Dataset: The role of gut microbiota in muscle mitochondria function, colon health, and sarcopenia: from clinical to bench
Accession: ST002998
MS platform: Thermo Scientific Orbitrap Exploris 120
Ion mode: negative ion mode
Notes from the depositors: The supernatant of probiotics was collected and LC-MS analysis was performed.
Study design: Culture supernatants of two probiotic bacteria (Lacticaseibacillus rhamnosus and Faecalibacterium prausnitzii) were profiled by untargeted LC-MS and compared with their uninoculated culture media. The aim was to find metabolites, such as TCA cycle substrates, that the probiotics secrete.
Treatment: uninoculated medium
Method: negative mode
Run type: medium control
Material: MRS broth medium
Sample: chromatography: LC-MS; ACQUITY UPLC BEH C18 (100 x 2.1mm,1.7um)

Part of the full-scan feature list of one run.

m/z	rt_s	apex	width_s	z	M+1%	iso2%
997.5	68	8.4e4	9	-	-	-
383.1	69	1.8e6	7	1	17	5
350.1	69	8.3e5	6	-	-	-
232.0	69	7.7e5	9	-	-	-
255.2	69	5.0e5	5	-	-	-
313.1	69	3.2e5	5	-	-	-
392.1	69	2.6e5	5	-	-	-
94.0	69	1.5e5	7	-	-	-
441.2	69	1.0e5	7	-	-	-
510.0	69	6.9e4	4	-	-	-
936.5	69	6.6e4	13	-	-	-
343.1	70	6.2e5	8	-	-	-
188.0	70	4.7e5	7	-	-	-
429.1	70	4.3e5	9	1	21	-
324.1	70	3.4e5	9	-	-	-
222.1	70	2.6e5	14	-	-	-
505.2	70	2.2e5	7	-	-	-
503.0	70	1.1e5	5	-	-	-
171.1	70	9.2e4	13	-	-	-
399.1	70	8.4e4	9	-	-	-
957.5	70	5.7e4	5	-	-	-
309.1	70	1.7e6	9	-	-	-
352.1	70	1.4e6	5	1	15	-
340.1	70	1.2e6	9	-	-	-
367.1	70	5.0e5	9	-	-	-
461.2	70	3.1e5	5	1	25	-
356.2	70	2.6e5	7	-	-	-
419.2	70	2.0e5	8	-	-	-
477.2	70	1.6e5	7	-	-	-
1041.5	70	1.6e5	7	1	59	-
554.2	70	1.3e5	6	-	-	-
418.1	70	1.2e5	6	-	-	-
386.1	70	7.1e4	5	-	-	-
528.2	70	6.9e4	11	-	-	-
469.1	70	6.6e4	5	-	-	-
417.1	70	5.8e4	5	-	-	-
471.2	70	5.6e4	4	-	-	-
330.1	71	1.8e6	5	-	-	-
333.0	71	1.1e6	7	1	13	-
262.1	71	6.9e5	19	-	-	-
